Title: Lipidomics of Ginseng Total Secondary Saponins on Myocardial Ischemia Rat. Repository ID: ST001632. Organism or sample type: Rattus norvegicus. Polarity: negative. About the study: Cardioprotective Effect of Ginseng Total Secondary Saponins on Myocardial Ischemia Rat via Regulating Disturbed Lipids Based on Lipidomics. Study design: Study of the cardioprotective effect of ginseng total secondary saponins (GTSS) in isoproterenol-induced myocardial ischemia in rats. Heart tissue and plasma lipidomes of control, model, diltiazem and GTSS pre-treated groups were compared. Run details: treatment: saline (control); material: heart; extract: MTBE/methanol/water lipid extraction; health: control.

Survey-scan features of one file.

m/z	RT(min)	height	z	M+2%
723.503	3.33	1.3e4	1	-
826.559	3.44	2.9e3	-	-
949.672	3.51	8.4e3	1	-
867.294	3.82	4.8e3	-	-
740.492	4.95	1.5e3	-	-
740.493	5.17	2.1e3	-	-
842.248	5.74	3.4e3	1	-
724.506	5.81	1.7e3	-	-
949.673	6.05	1.7e3	-	-
599.240	6.32	2.3e3	-	-
766.195	6.36	3.1e3	-	-
575.240	6.45	5.5e3	-	-
601.245	6.56	1.4e4	-	-
669.262	6.57	2.0e3	-	-
601.230	6.59	4.0e3	-	-
828.571	6.59	2.3e3	-	-
687.273	6.59	2.1e3	-	-
601.418	6.59	1.2e3	-	-
751.246	6.61	5.8e3	1	-
685.276	6.63	2.6e3	-	-
602.248	6.67	5.0e3	-	-
426.788	6.67	1.3e3	-	-
601.231	6.68	4.5e3	1	-
601.359	6.68	1.2e3	-	-
602.235	6.68	1.2e3	-	-
692.228	6.70	5.5e3	-	-
639.211	6.70	4.2e3	-	-
649.255	6.70	3.6e3	-	-
967.667	6.70	3.2e3	-	-
685.207	6.70	3.0e3	-	-
569.229	6.70	1.9e3	-	-
918.495	6.70	1.9e3	-	-
625.255	6.74	8.5e3	-	-
627.251	6.74	8.1e3	1	-
601.391	6.76	1.4e3	-	-
602.274	6.76	1.2e3	-	-
601.365	6.76	1.2e3	-	-
966.664	6.78	7.0e3	-	-
1088.746	6.78	6.4e3	-	-
759.212	6.78	5.3e3	-	-
899.416	6.78	2.2e3	-	-
512.300	6.78	2.2e3	-	-
601.438	6.78	8.8e2	-	-
975.660	6.79	1.4e4	1	-
626.258	6.79	2.6e3	-	-
827.200	6.79	2.1e3	-	-
623.213	6.79	1.4e3	-	-
939.644	6.81	4.3e3	-	-
716.475	6.81	3.0e3	-	-
623.225	6.81	2.1e3	-	-
601.335	6.81	1.2e3	-	-
727.335	6.85	3.2e3	-	-
734.169	6.85	2.8e3	-	-
601.120	6.85	1.3e3	-	-
587.240	6.90	1.2e4	-	-
627.410	6.90	1.2e3	-	-
654.303	6.94	8.0e3	-	-
609.221	6.94	3.5e3	-	-
736.287	6.94	2.2e3	-	-
512.300	6.98	4.3e3	-	-
735.174	6.99	9.9e2	-	-
562.316	7.01	1.1e4	1	-
566.251	7.01	8.1e3	-	-
791.491	7.01	3.8e3	-	-
904.576	7.01	3.7e3	-	-
759.362	7.01	3.6e3	1	-
630.303	7.01	3.3e3	-	-
805.410	7.01	2.8e3	-	-
601.231	7.01	1.7e3	-	-
643.289	7.07	1.5e4	1	-
663.276	7.07	1.3e4	-	-
714.477	7.07	9.4e3	-	-
522.263	7.07	3.0e3	-	-
539.319	7.09	5.4e3	-	-
987.680	7.09	5.2e3	1	-
939.644	7.09	3.8e3	-	-
1112.608	7.10	3.0e3	-	-
755.264	7.12	1.0e4	1	-
618.318	7.12	3.8e3	1	-
823.252	7.12	2.2e3	-	-
627.271	7.14	4.0e3	-	-
949.672	7.14	2.9e3	-	-
474.263	7.14	2.1e3	-	-
619.189	7.14	9.1e2	-	-
520.269	7.16	1.5e4	1	-
590.251	7.16	8.2e3	-	-
636.256	7.16	4.6e3	-	-
940.648	7.16	3.2e3	-	-
658.238	7.18	3.6e3	-	-
838.593	7.18	2.2e3	-	-
566.251	7.19	1.3e4	1	-
715.471	7.19	6.9e3	-	-
634.238	7.19	5.6e3	-	-
663.292	7.19	4.7e3	-	-
967.667	7.19	3.5e3	-	-
736.480	7.19	2.0e3	-	-
643.289	7.21	8.9e3	-	-
612.256	7.21	3.3e3	-	-
855.584	7.23	5.2e3	-	-
731.264	7.23	2.6e3	-	-
663.276	7.25	1.1e4	1	-
966.663	7.25	6.7e3	-	-
829.559	7.25	3.6e3	-	-
755.264	7.27	9.1e3	1	-
742.500	7.27	3.4e3	-	-
849.565	7.27	1.6e3	-	-
1112.609	7.29	4.0e3	1	-
526.316	7.30	4.1e3	-	-
736.479	7.30	1.0e3	-	-
469.237	7.32	9.1e3	-	-
606.303	7.32	6.9e3	-	-
645.305	7.32	5.8e3	-	-
520.269	7.34	1.0e4	-	-
501.239	7.34	3.9e3	-	-
575.260	7.36	1.5e4	1	-
555.273	7.36	5.9e3	-	-
625.253	7.38	3.5e3	-	-
727.335	7.38	2.8e3	-	-
612.252	7.38	1.0e3	-	-
570.283	7.41	1.3e4	1	-
1026.606	7.41	9.4e3	1	-
700.304	7.41	6.9e3	-	-
581.320	7.43	7.2e3	-	-
552.309	7.43	6.5e3	-	-
1179.662	7.43	5.9e3	-	-
608.336	7.43	2.7e3	-	-
1151.650	7.45	1.2e4	1	-
596.298	7.45	6.0e3	-	-
1199.650	7.45	4.9e3	-	-
1175.651	7.47	7.7e3	-	-
1043.574	7.48	5.3e3	-	-
1091.609	7.50	1.1e4	1	-
1135.596	7.52	8.4e3	-	-
1050.604	7.54	1.2e4	-	-
1032.556	7.55	1.5e4	-	-
531.272	7.55	7.4e3	-	-
524.780	7.55	3.3e3	-	-
544.265	7.57	6.3e3	-	-
524.184	7.57	1.8e3	-	-
512.781	7.59	6.3e3	-	-
1027.536	7.59	1.9e3	-	-
500.781	7.60	1.3e4	-	-
1047.543	7.60	9.0e3	-	-
999.543	7.60	6.3e3	-	-
501.274	7.62	1.4e4	-	-
854.579	7.62	6.1e3	-	-
504.309	7.64	8.9e3	-	-
1087.597	7.64	8.1e3	1	-
521.804	7.64	5.7e3	2	-
714.475	7.64	4.1e3	-	-
509.804	7.64	4.0e3	-	-
524.267	7.65	1.3e4	-	-
572.298	7.65	1.1e4	-	-
621.303	7.65	9.8e3	-	-
1111.597	7.65	8.5e3	-	-
715.469	7.65	3.6e3	-	-
741.494	7.67	9.5e3	-	-
630.303	7.67	5.0e3	-	-
1026.532	7.67	4.2e3	-	-
589.313	7.67	2.4e3	-	-
1002.605	7.69	1.1e4	1	-
1026.605	7.69	7.5e3	-	-
1072.549	7.69	3.6e3	-	-
524.253	7.69	3.1e3	-	-
524.226	7.69	2.7e3	-	-
524.326	7.69	2.0e3	-	-
524.286	7.70	4.6e3	-	-
525.263	7.70	4.0e3	-	-
471.250	7.72	1.4e4	-	-
1060.570	7.72	9.2e3	-	-
1059.567	7.72	8.4e3	-	-
934.519	7.72	7.4e3	-	-
1083.568	7.72	6.6e3	-	-
958.520	7.74	1.3e4	-	-
476.271	7.74	1.3e4	-	-
999.542	7.74	1.2e4	-	-
1078.539	7.74	1.0e4	-	-
1070.627	7.74	8.7e3	-	-
905.495	7.75	9.8e3	-	-
544.265	7.75	5.4e3	-	-
1023.545	7.78	1.2e4	-	-
471.754	7.78	1.1e4	-	-
459.755	7.78	1.1e4	-	-
970.517	7.78	8.6e3	1	99
1003.687	7.78	6.5e3	-	-
500.337	7.78	2.8e3	-	-
569.268	7.80	1.3e4	-	-
994.516	7.80	1.3e4	1	-
960.555	7.80	1.1e4	1	-
1149.755	7.80	5.9e3	-	-
955.465	7.80	2.4e3	-	-
990.580	7.82	1.1e4	1	-
972.613	7.82	4.7e3	-	-
1026.602	7.82	2.9e3	-	-
477.765	7.83	5.8e3	-	-
943.448	7.83	3.8e3	-	-
1045.625	7.85	6.0e3	-	-
483.255	7.85	5.5e3	-	-
1034.572	7.85	5.3e3	-	-
1125.757	7.85	4.5e3	1	-
